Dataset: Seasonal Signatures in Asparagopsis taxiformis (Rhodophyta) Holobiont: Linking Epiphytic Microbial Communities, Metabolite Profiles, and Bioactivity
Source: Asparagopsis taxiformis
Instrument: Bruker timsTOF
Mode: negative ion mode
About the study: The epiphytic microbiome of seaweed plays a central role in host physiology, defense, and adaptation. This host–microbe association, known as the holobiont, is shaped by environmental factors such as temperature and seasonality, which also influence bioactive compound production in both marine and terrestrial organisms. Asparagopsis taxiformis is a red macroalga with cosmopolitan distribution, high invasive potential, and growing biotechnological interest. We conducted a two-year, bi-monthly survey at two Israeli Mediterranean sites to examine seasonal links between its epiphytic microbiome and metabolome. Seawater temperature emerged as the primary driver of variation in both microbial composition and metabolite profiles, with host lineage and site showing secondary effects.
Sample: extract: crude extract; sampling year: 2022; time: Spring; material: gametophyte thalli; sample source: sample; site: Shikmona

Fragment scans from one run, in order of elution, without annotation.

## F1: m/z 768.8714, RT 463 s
m/z: 126.9054 288.7782
height: 999 61

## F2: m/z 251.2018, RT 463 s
m/z: 168.0252 188.9398 251.2004
height: 882 633 999

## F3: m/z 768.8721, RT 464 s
m/z: 126.9052 288.7797
height: 999 46

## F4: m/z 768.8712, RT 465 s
m/z: 126.9051 288.7744
height: 999 73

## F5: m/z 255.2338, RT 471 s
m/z: 255.2333
height: 999

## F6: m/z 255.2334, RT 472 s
m/z: 255.2348
height: 999

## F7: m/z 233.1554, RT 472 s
m/z: 233.1550
height: 999

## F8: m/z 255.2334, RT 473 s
m/z: 255.2339
height: 999

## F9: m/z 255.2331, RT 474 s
m/z: 255.2321
height: 999

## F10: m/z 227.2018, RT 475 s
m/z: 227.2021
height: 999

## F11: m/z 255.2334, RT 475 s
m/z: 255.2324
height: 999

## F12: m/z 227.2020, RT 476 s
m/z: 227.2019
height: 999

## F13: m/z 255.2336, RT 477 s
m/z: 255.2345
height: 999

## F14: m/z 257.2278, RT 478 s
m/z: 256.2377 257.2387
height: 999 812

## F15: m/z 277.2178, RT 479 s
m/z: 277.2206
height: 999

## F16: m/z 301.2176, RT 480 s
m/z: 163.0806 255.2352 257.2256
height: 890 999 781

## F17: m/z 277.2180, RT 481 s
m/z: 176.8451 277.2184
height: 247 999

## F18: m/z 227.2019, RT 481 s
m/z: 185.5225 227.2021
height: 20 999

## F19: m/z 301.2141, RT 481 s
m/z: 158.1002 229.1986 255.2381 257.2267 283.2001
height: 564 447 611 999 705

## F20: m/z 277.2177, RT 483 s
m/z: 233.2234 277.2165
height: 231 999

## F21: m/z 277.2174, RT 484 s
m/z: 259.2025 277.2177
height: 170 999

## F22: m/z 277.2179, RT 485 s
m/z: 273.2169 277.2191
height: 227 999

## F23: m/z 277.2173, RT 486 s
m/z: 277.2154
height: 999

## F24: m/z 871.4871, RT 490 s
m/z: 126.9051 856.5016 871.4857
height: 999 184 575

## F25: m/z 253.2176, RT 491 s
m/z: 253.2177
height: 999

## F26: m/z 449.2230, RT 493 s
m/z: 126.9056
height: 999

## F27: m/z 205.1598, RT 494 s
m/z: 205.1602
height: 999

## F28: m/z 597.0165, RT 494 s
m/z: 126.9057 525.0581 559.0400 561.0328 563.0336 597.0140
height: 716 493 283 547 472 999

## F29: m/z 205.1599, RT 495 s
m/z: 189.1300 205.1604
height: 49 999

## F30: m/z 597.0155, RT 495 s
m/z: 126.9041 253.2199 559.0419 561.0322 595.0242 597.0164
height: 999 249 273 318 408 860

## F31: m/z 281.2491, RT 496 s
m/z: 281.2487
height: 999

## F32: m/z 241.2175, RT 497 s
m/z: 241.2184
height: 999

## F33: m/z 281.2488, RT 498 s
m/z: 281.2504
height: 999

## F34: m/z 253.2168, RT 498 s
m/z: 235.2080 253.2173
height: 13 999

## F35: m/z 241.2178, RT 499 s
m/z: 222.0691 241.2177
height: 166 999

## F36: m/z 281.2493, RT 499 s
m/z: 281.2477
height: 999

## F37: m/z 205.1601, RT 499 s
m/z: 189.1317 205.1599
height: 17 999

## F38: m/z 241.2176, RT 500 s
m/z: 241.2179
height: 999

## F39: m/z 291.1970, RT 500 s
m/z: 291.1952
height: 999

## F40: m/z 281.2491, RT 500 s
m/z: 281.2465
height: 999

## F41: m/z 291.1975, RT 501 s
m/z: 270.9677 291.1970
height: 201 999

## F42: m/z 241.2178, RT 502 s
m/z: 222.0709 241.2183
height: 93 999

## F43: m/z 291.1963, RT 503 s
m/z: 291.1974
height: 999

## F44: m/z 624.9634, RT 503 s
m/z: 126.9051
height: 999

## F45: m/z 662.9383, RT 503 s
m/z: 126.9049 255.2341
height: 999 27

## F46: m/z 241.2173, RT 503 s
m/z: 241.2185
height: 999

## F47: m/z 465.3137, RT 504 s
m/z: 126.9042 303.2361 389.2561 405.2888 407.2668 465.3149
height: 379 163 598 92 999 479

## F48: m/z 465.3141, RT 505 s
m/z: 126.9055 303.2297 304.2365 389.2549 407.2666 408.2422 465.3153
height: 298 135 153 372 999 80 713

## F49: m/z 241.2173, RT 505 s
m/z: 241.2174
height: 999

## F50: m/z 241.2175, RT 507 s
m/z: 193.6948 241.2174
height: 35 999

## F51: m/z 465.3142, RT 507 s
m/z: 126.9051 303.2322 389.2521 405.2811 407.2659 408.2890 465.3140
height: 97 165 339 108 999 68 706

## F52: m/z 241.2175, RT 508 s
m/z: 175.6566 241.2179
height: 32 999

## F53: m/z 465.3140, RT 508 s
m/z: 126.9046 301.0658 389.2538 407.2640 407.3096 408.9738 465.3141
height: 125 111 392 999 79 65 889

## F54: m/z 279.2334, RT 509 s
m/z: 208.8344 279.2342
height: 92 999

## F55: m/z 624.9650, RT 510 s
m/z: 126.9052
height: 999

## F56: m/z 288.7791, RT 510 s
m/z: 228.2062 241.2180
height: 535 999

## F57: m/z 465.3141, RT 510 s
m/z: 126.9048 389.2542 407.2370 407.2653 465.3151
height: 239 478 60 999 506

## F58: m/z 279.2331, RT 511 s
m/z: 258.8651 279.2328
height: 27 999

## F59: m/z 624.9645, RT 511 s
m/z: 126.9049
height: 999

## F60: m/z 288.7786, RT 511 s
m/z: 126.9048 183.1708 260.2210
height: 999 860 953

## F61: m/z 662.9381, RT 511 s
m/z: 126.9050
height: 999

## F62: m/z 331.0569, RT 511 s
m/z: 126.9053 314.2626 329.2892 331.0548
height: 999 63 250 752

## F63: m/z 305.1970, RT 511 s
m/z: 178.1634 219.0878 289.1675 305.1991
height: 165 999 348 763

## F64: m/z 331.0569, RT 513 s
m/z: 126.9050 314.2574 329.2874 331.0569
height: 999 53 188 397

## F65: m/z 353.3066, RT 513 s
m/z: 202.4296 353.3056
height: 67 999

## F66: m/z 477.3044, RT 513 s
m/z: 477.3044
height: 999

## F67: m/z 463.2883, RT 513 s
m/z: 126.9059 463.2899
height: 239 999

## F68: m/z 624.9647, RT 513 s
m/z: 126.9050
height: 999

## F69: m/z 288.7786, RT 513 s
m/z: 126.9031 240.7696 241.2155 287.2212
height: 839 999 979 799

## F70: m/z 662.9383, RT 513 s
m/z: 126.9047
height: 999

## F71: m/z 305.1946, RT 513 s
m/z: 145.0674 219.0877 220.0857 289.1649 305.1971
height: 350 999 251 785 707

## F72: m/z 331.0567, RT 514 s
m/z: 126.9049 259.9680 329.2893 331.0560
height: 999 39 142 539

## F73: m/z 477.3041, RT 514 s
m/z: 352.0445 477.3046
height: 47 999

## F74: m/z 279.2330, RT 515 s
m/z: 261.2165 279.2331
height: 62 999
